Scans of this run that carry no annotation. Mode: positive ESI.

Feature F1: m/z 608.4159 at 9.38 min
data:
- [109.107, 0.065]
- [135.010, 0.079]
- [158.956, 0.072]
- [161.142, 0.068]
- [200.952, 0.483]
- [226.954, 0.076]
- [270.984, 0.106]
- [287.001, 0.080]
- [336.927, 0.079]
- [457.250, 0.061]
- [569.334, 0.058]
- [569.381, 0.257]
- [605.444, 0.122]
- [608.414, 1.000]

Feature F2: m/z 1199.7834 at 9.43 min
data:
- [117.098, 0.028]
- [226.947, 0.025]
- [474.953, 0.027]
- [555.308, 0.025]
- [1197.699, 0.025]
- [1197.763, 0.067]
- [1199.783, 1.000]

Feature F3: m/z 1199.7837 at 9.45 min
data:
- [226.955, 0.060]
- [294.934, 0.041]
- [404.917, 0.028]
- [1197.674, 0.031]
- [1199.781, 1.000]

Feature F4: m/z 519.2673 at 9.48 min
data:
- [142.937, 0.624]
- [144.938, 0.075]
- [158.949, 0.064]
- [160.949, 0.117]
- [211.073, 0.049]
- [216.923, 0.068]
- [226.950, 0.051]
- [451.283, 1.000]
- [452.275, 0.300]
- [453.236, 0.046]
- [475.385, 0.061]
- [517.381, 0.081]
- [517.469, 0.053]

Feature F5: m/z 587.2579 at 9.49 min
data:
- [142.943, 0.285]
- [144.937, 0.039]
- [158.973, 0.044]
- [175.064, 0.050]
- [294.165, 0.038]
- [324.901, 0.030]
- [363.261, 0.032]
- [451.282, 1.000]
- [452.256, 0.113]
- [452.290, 0.229]
- [453.239, 0.037]
- [453.270, 0.040]
- [585.445, 0.118]
- [585.507, 0.058]

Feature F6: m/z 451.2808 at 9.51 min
data:
- [124.961, 0.033]
- [142.913, 0.120]
- [142.941, 1.000]
- [144.931, 0.053]
- [158.962, 0.064]
- [231.158, 0.033]
- [449.184, 0.035]
- [451.283, 0.470]

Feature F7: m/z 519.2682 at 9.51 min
data:
- [120.988, 0.045]
- [142.939, 0.583]
- [191.100, 0.046]
- [216.918, 0.065]
- [217.059, 0.038]
- [233.110, 0.040]
- [244.850, 0.058]
- [451.196, 0.122]
- [451.278, 1.000]
- [452.281, 0.343]
- [453.241, 0.038]
- [453.294, 0.066]
- [517.354, 0.079]
- [517.404, 0.038]

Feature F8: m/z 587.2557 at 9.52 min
data:
- [120.993, 0.035]
- [142.938, 0.312]
- [158.956, 0.051]
- [216.918, 0.061]
- [226.926, 0.032]
- [226.955, 0.034]
- [246.914, 0.036]
- [315.861, 0.037]
- [451.172, 0.039]
- [451.284, 1.000]
- [452.290, 0.245]
- [453.274, 0.077]
- [585.458, 0.120]
- [585.523, 0.037]

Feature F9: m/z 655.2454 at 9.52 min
data:
- [142.938, 0.319]
- [158.962, 0.076]
- [160.952, 0.058]
- [216.924, 0.181]
- [226.957, 0.156]
- [427.315, 0.069]
- [428.315, 0.053]
- [451.171, 0.047]
- [451.280, 1.000]
- [452.284, 0.344]
- [453.270, 0.179]
- [519.256, 0.054]
- [652.491, 0.046]
- [653.344, 0.063]

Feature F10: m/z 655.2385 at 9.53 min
data:
- [132.990, 0.049]
- [142.943, 0.092]
- [158.966, 0.069]
- [158.995, 0.046]
- [200.962, 0.078]
- [213.030, 0.048]
- [216.915, 0.114]
- [226.954, 0.158]
- [352.904, 0.045]
- [451.284, 1.000]
- [452.287, 0.272]
- [453.288, 0.085]
- [601.382, 0.045]
- [652.423, 0.059]

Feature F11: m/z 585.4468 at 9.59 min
data:
- [142.938, 0.091]
- [158.966, 0.030]
- [175.073, 0.036]
- [226.958, 0.042]
- [244.979, 0.039]
- [333.169, 0.039]
- [451.171, 0.034]
- [451.278, 0.344]
- [452.226, 0.035]
- [452.267, 0.035]
- [479.969, 0.026]
- [529.390, 0.073]
- [583.453, 0.032]
- [585.446, 1.000]

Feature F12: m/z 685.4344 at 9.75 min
data:
- [683.522, 0.007]
- [685.434, 1.000]

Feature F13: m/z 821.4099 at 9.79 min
data:
- [685.432, 1.000]
- [686.433, 0.378]
- [687.439, 0.101]

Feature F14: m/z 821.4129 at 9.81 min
data:
- [216.925, 0.044]
- [685.248, 0.039]
- [685.436, 1.000]
- [686.342, 0.080]
- [686.438, 0.510]
- [687.450, 0.114]
- [726.473, 0.043]

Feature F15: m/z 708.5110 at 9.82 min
data:
- [200.956, 0.133]
- [226.950, 0.104]
- [336.921, 0.075]
- [439.204, 0.157]
- [495.260, 0.626]
- [496.272, 0.302]
- [551.331, 1.000]
- [552.332, 0.316]
- [607.390, 0.507]
- [608.388, 0.228]
- [663.393, 0.079]
- [663.450, 0.454]
- [664.449, 0.097]
- [705.539, 0.164]

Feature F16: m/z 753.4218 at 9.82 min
data:
- [158.964, 0.103]
- [216.927, 0.047]
- [226.944, 0.044]
- [551.325, 0.073]
- [559.505, 0.059]
- [607.374, 0.039]
- [619.443, 0.038]
- [621.535, 0.046]
- [685.367, 0.193]
- [685.439, 1.000]
- [686.442, 0.404]
- [686.550, 0.041]
- [687.448, 0.196]
- [726.426, 0.048]

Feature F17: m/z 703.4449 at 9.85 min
data:
- [158.941, 0.134]
- [158.967, 0.320]
- [175.135, 0.050]
- [226.949, 1.000]
- [227.953, 0.065]
- [294.945, 0.121]
- [362.929, 0.139]
- [524.521, 0.053]
- [551.303, 0.053]
- [564.446, 0.077]
- [700.569, 0.147]
- [701.361, 0.052]
- [701.496, 0.087]
- [701.546, 0.077]

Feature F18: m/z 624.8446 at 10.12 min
data:
- [158.968, 0.075]
- [200.956, 0.058]
- [216.925, 0.175]
- [218.921, 0.105]
- [226.952, 0.169]
- [331.953, 0.037]
- [393.966, 0.074]
- [415.962, 0.052]
- [477.976, 0.050]
- [539.970, 0.059]
- [540.008, 0.125]
- [558.022, 0.113]
- [622.028, 1.000]
- [623.032, 0.265]

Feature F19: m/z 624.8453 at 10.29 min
data:
- [135.004, 0.050]
- [158.968, 0.108]
- [216.919, 0.055]
- [226.951, 0.091]
- [329.963, 0.041]
- [476.004, 0.040]
- [477.998, 0.074]
- [539.975, 0.077]
- [540.012, 0.136]
- [558.014, 0.044]
- [621.912, 0.042]
- [622.031, 1.000]
- [622.973, 0.043]
- [623.027, 0.209]

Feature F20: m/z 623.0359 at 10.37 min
data:
- [158.967, 0.323]
- [216.921, 0.694]
- [218.915, 0.175]
- [226.952, 0.929]
- [290.931, 0.170]
- [393.966, 0.302]
- [413.980, 0.304]
- [414.959, 0.178]
- [415.955, 0.280]
- [455.987, 0.297]
- [477.994, 0.425]
- [539.993, 0.808]
- [558.010, 0.283]
- [623.035, 1.000]

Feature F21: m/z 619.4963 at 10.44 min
data:
- [162.056, 0.228]
- [191.961, 0.216]
- [245.944, 0.290]
- [269.944, 0.265]
- [393.965, 0.506]
- [413.943, 0.221]
- [455.960, 0.258]
- [476.007, 0.457]
- [477.991, 0.638]
- [540.003, 1.000]
- [541.010, 0.218]
- [558.019, 0.494]
- [617.500, 0.362]
- [617.569, 0.236]

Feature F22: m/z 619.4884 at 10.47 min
data:
- [176.069, 0.050]
- [280.987, 0.056]
- [311.947, 0.061]
- [393.969, 0.062]
- [413.973, 0.054]
- [415.978, 0.064]
- [416.970, 0.052]
- [475.996, 0.068]
- [477.976, 0.130]
- [540.000, 0.177]
- [558.024, 0.077]
- [616.589, 0.068]
- [617.510, 0.073]
- [619.488, 1.000]

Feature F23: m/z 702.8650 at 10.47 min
data:
- [158.963, 0.344]
- [164.921, 0.037]
- [200.950, 0.030]
- [226.951, 1.000]
- [227.955, 0.031]
- [294.938, 0.097]
- [362.921, 0.081]
- [700.505, 0.033]

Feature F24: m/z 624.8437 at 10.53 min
data:
- [158.960, 0.069]
- [216.922, 0.212]
- [218.926, 0.054]
- [226.951, 0.126]
- [269.950, 0.053]
- [393.952, 0.054]
- [455.968, 0.061]
- [476.005, 0.056]
- [477.980, 0.102]
- [478.972, 0.064]
- [540.009, 0.114]
- [558.013, 0.079]
- [622.031, 1.000]
- [623.037, 0.165]

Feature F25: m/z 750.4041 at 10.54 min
data:
- [226.951, 0.073]
- [653.281, 0.032]
- [709.221, 0.040]
- [709.381, 1.000]
- [710.304, 0.098]
- [710.381, 0.385]
- [711.383, 0.434]
- [712.380, 0.171]
- [750.412, 0.056]

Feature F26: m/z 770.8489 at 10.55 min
data:
- [135.001, 0.049]
- [158.963, 0.303]
- [200.955, 0.047]
- [226.952, 1.000]
- [227.958, 0.077]
- [243.943, 0.054]
- [294.943, 0.090]
- [362.142, 0.038]
- [362.848, 0.039]
- [362.925, 0.224]
- [367.105, 0.045]
- [397.260, 0.040]
- [430.907, 0.065]
- [704.608, 0.053]

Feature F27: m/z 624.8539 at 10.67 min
data:
- [158.966, 0.048]
- [200.955, 0.036]
- [216.925, 0.116]
- [226.951, 0.150]
- [331.954, 0.053]
- [393.962, 0.036]
- [415.999, 0.036]
- [455.988, 0.054]
- [477.995, 0.042]
- [539.992, 0.212]
- [558.009, 0.080]
- [621.857, 0.046]
- [622.026, 1.000]
- [623.022, 0.169]

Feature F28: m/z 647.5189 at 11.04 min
data:
- [135.000, 0.018]
- [176.072, 0.015]
- [226.950, 0.028]
- [236.985, 0.027]
- [283.051, 0.016]
- [609.518, 0.015]
- [645.579, 0.018]
- [647.520, 1.000]

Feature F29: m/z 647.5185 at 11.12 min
data:
- [647.518, 1.000]

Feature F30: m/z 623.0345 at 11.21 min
data:
- [200.955, 0.354]
- [216.920, 0.323]
- [226.952, 0.610]
- [243.939, 0.291]
- [351.934, 0.280]
- [353.956, 0.488]
- [393.974, 0.317]
- [413.979, 0.525]
- [415.974, 0.325]
- [455.989, 0.351]
- [477.992, 0.484]
- [539.999, 0.902]
- [558.006, 0.512]
- [623.036, 1.000]

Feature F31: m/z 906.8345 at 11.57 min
data:
- [158.963, 0.077]
- [226.953, 1.000]
- [227.959, 0.044]
- [294.934, 0.104]
- [298.020, 0.076]
- [362.925, 0.410]
- [430.907, 0.213]
- [498.896, 0.063]
- [502.049, 0.033]
- [566.903, 0.044]
- [702.860, 0.043]

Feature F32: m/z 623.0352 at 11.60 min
data:
- [155.146, 0.202]
- [158.964, 0.211]
- [226.952, 0.420]
- [354.932, 0.321]
- [393.960, 0.282]
- [415.968, 0.296]
- [455.963, 0.268]
- [476.008, 0.287]
- [477.959, 0.245]
- [477.988, 0.413]
- [478.979, 0.303]
- [540.006, 0.723]
- [558.013, 0.363]
- [623.037, 1.000]

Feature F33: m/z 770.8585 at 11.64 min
data:
- [158.966, 0.215]
- [162.055, 0.031]
- [226.953, 1.000]
- [227.960, 0.040]
- [294.944, 0.076]
- [362.923, 0.117]
- [430.918, 0.082]

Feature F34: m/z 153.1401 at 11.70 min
data:
- [96.084, 0.212]
- [97.085, 0.055]
- [111.088, 0.087]
- [125.112, 0.079]
- [153.140, 1.000]

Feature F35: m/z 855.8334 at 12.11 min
data:
- [158.964, 0.133]
- [162.051, 0.059]
- [226.953, 1.000]
- [227.950, 0.065]
- [243.939, 0.239]
- [244.981, 0.053]
- [245.958, 0.053]
- [311.931, 0.131]
- [362.932, 0.148]
- [379.884, 0.063]
- [379.908, 0.083]
- [430.904, 0.128]
- [447.872, 0.057]
- [515.860, 0.055]

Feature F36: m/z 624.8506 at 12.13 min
data:
- [158.964, 0.130]
- [200.951, 0.089]
- [216.923, 0.141]
- [226.948, 0.146]
- [393.969, 0.057]
- [413.963, 0.058]
- [455.985, 0.068]
- [475.974, 0.065]
- [539.988, 0.083]
- [540.020, 0.150]
- [558.040, 0.065]
- [622.025, 1.000]
- [622.942, 0.050]
- [623.012, 0.177]

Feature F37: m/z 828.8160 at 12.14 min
data:
- [135.002, 0.094]
- [158.968, 0.134]
- [200.951, 0.241]
- [216.922, 0.393]
- [218.926, 0.138]
- [226.951, 1.000]
- [270.966, 0.089]
- [284.912, 0.090]
- [294.923, 0.125]
- [352.888, 0.207]
- [354.893, 0.084]
- [362.923, 0.112]
- [420.890, 0.125]
- [498.900, 0.093]

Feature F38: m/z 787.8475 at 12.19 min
data:
- [158.922, 0.048]
- [158.965, 0.143]
- [174.954, 0.059]
- [184.073, 0.590]
- [226.903, 0.060]
- [226.954, 1.000]
- [242.938, 0.051]
- [243.938, 0.221]
- [311.930, 0.072]
- [362.919, 0.087]
- [379.910, 0.074]
- [430.910, 0.050]
- [447.901, 0.077]
- [448.891, 0.066]

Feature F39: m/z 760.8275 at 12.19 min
data:
- [158.964, 0.110]
- [184.073, 0.136]
- [200.951, 0.237]
- [216.925, 0.311]
- [218.856, 0.053]
- [218.901, 0.063]
- [226.951, 1.000]
- [227.944, 0.074]
- [243.942, 0.054]
- [294.937, 0.132]
- [352.899, 0.124]
- [353.925, 0.059]
- [354.903, 0.080]
- [559.257, 0.058]

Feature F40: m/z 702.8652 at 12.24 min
data:
- [158.965, 0.184]
- [226.951, 1.000]
- [294.936, 0.040]
- [362.920, 0.109]
- [430.914, 0.063]

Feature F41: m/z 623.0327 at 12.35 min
data:
- [289.945, 0.115]
- [331.954, 0.166]
- [373.974, 0.084]
- [393.973, 0.189]
- [413.975, 0.150]
- [415.974, 0.168]
- [455.990, 0.163]
- [457.986, 0.084]
- [475.994, 0.195]
- [477.988, 0.276]
- [540.008, 0.975]
- [541.009, 0.124]
- [558.020, 0.379]
- [623.032, 1.000]

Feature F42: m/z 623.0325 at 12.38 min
data:
- [125.990, 0.083]
- [331.956, 0.139]
- [351.962, 0.117]
- [393.969, 0.259]
- [413.972, 0.173]
- [415.975, 0.161]
- [455.989, 0.240]
- [457.980, 0.100]
- [475.995, 0.295]
- [477.985, 0.413]
- [540.002, 0.969]
- [541.004, 0.079]
- [558.018, 0.416]
- [623.033, 1.000]

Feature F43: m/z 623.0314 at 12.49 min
data:
- [287.945, 0.065]
- [289.943, 0.088]
- [331.953, 0.110]
- [351.961, 0.075]
- [393.969, 0.282]
- [413.979, 0.133]
- [415.975, 0.135]
- [455.985, 0.179]
- [475.994, 0.235]
- [477.987, 0.416]
- [540.007, 1.000]
- [541.008, 0.103]
- [558.017, 0.305]
- [623.032, 0.989]

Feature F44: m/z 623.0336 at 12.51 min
data:
- [289.944, 0.077]
- [331.954, 0.120]
- [351.965, 0.086]
- [353.958, 0.065]
- [393.971, 0.232]
- [413.977, 0.203]
- [415.970, 0.141]
- [455.990, 0.211]
- [475.993, 0.233]
- [477.990, 0.381]
- [540.006, 0.913]
- [541.010, 0.130]
- [558.021, 0.349]
- [623.033, 1.000]

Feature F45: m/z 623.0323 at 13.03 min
data:
- [289.944, 0.077]
- [331.951, 0.117]
- [351.960, 0.088]
- [393.969, 0.268]
- [413.973, 0.149]
- [415.971, 0.133]
- [455.982, 0.181]
- [457.982, 0.076]
- [475.993, 0.244]
- [477.988, 0.404]
- [540.005, 0.983]
- [541.009, 0.127]
- [558.019, 0.388]
- [623.031, 1.000]

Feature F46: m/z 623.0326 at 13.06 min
data:
- [289.946, 0.062]
- [331.954, 0.125]
- [351.958, 0.088]
- [393.970, 0.240]
- [413.974, 0.121]
- [415.973, 0.174]
- [455.987, 0.205]
- [457.986, 0.072]
- [475.995, 0.250]
- [477.989, 0.365]
- [540.005, 0.984]
- [541.009, 0.130]
- [558.017, 0.296]
- [623.032, 1.000]

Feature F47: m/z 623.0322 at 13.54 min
data:
- [289.946, 0.094]
- [331.955, 0.119]
- [351.961, 0.091]
- [393.970, 0.277]
- [413.978, 0.179]
- [415.975, 0.166]
- [455.986, 0.216]
- [457.982, 0.064]
- [475.993, 0.244]
- [477.990, 0.405]
- [540.006, 1.000]
- [541.007, 0.115]
- [558.016, 0.329]
- [623.033, 0.945]

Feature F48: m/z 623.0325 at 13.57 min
data:
- [289.944, 0.071]
- [331.953, 0.133]
- [351.959, 0.089]
- [393.970, 0.221]
- [413.976, 0.154]
- [415.974, 0.144]
- [455.988, 0.204]
- [457.987, 0.065]
- [475.995, 0.231]
- [477.990, 0.374]
- [540.007, 1.000]
- [541.010, 0.119]
- [558.017, 0.338]
- [623.032, 0.873]

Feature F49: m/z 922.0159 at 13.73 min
data:
- [301.144, 0.208]
- [302.149, 0.048]
- [502.053, 0.049]
- [633.702, 0.048]
- [922.016, 1.000]

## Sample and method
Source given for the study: animalia
Acquired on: maXis
Preparation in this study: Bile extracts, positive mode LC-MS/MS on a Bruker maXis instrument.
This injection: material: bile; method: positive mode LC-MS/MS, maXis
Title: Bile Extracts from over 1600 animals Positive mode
